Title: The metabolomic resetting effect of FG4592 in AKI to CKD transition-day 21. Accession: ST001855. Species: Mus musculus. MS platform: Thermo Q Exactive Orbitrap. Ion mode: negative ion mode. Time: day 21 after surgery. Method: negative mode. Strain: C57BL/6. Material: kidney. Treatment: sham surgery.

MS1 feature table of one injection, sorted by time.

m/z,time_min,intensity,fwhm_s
222.077,5.60,5.8e4,8
199.006,5.60,3.7e4,7
215.876,5.60,3.1e4,13
195.077,5.60,2.8e4,25
204.030,5.61,1.2e5,6
332.077,5.61,3.4e4,3
292.120,5.62,7.8e4,8
272.884,5.62,7.1e4,24
359.096,5.62,3.6e4,3
375.131,5.62,2.9e4,8
233.012,5.62,5.7e4,7
244.029,5.63,7.5e4,6
441.121,5.65,3.9e4,3
357.080,5.66,3.6e4,4
281.090,5.67,3.3e4,7
210.026,5.67,2.7e4,7
332.126,5.67,2.6e4,6
316.152,5.67,2.8e4,6
411.128,5.70,8.8e4,6
400.198,5.70,5.3e4,6
235.072,5.70,4.9e4,6
195.066,5.70,3.1e4,14
296.100,5.71,2.8e5,9
394.112,5.71,3.1e4,6
426.050,5.71,2.7e4,4
204.981,5.72,2.8e5,7
236.093,5.72,2.7e5,5
389.121,5.72,6.6e4,6
324.142,5.72,4.6e4,6
362.102,5.72,3.9e4,6
293.055,5.72,2.8e4,5
174.055,5.72,2.6e4,8
304.079,5.74,3.7e5,5
124.039,5.74,3.3e5,26
134.060,5.74,2.8e5,3
190.050,5.74,1.1e5,6
219.077,5.74,6.3e4,9
176.057,5.74,5.4e4,11
430.156,5.74,3.6e4,6
267.074,5.75,9.4e4,6
208.065,5.75,7.4e4,5
325.045,5.75,4.7e4,5
783.852,5.75,2.9e4,5
420.142,5.76,2.1e5,5
449.240,5.76,3.1e4,6
248.096,5.78,8.4e4,6
179.047,5.78,5.4e4,6
464.189,5.78,3.9e4,6
308.009,5.78,3.5e4,4
200.038,5.78,2.7e4,5
277.977,5.78,2.4e5,6
202.995,5.78,6.8e4,6
352.017,5.78,6.4e4,7
357.110,5.78,5.8e4,4
148.039,5.78,4.9e4,8
356.962,5.78,3.2e4,3
194.045,5.78,3.0e4,10
214.027,5.78,2.9e4,4
445.148,5.80,3.2e5,4
116.034,5.80,2.0e5,32
175.984,5.80,8.7e4,6
246.038,5.80,7.5e4,6
232.028,5.80,3.0e4,6
132.044,5.80,3.0e4,6
358.114,5.80,2.8e4,3
87.007,5.81,4.6e5,6
329.086,5.81,3.0e5,5
172.097,5.81,2.6e5,7
266.090,5.81,2.3e5,5
218.996,5.81,1.0e5,6
349.012,5.81,9.7e4,5
178.059,5.81,8.1e4,5
393.002,5.81,5.9e4,5
541.173,5.81,4.7e4,3
284.089,5.81,4.5e4,5
401.157,5.81,3.8e4,4
366.015,5.81,3.5e4,4
153.066,5.81,2.6e4,21
134.060,5.82,5.5e5,3
194.082,5.82,5.3e4,8
278.104,5.82,3.7e4,5
223.058,5.82,3.4e4,3
283.130,5.82,2.9e4,5
122.023,5.83,4.8e5,26
372.094,5.83,3.6e4,3
332.091,5.83,3.3e4,4
713.171,5.83,3.2e4,6
364.102,5.83,2.9e4,3
273.092,5.83,2.9e4,8
138.055,5.84,2.8e5,6
279.996,5.84,7.9e4,5
359.110,5.84,7.3e4,4
308.078,5.84,5.6e4,6
404.195,5.85,4.2e4,4
233.012,5.86,3.6e5,4
222.026,5.86,2.7e5,5
251.078,5.86,3.0e4,4
622.070,5.86,2.9e4,2
620.072,5.86,2.8e4,2
124.039,5.86,2.9e5,3
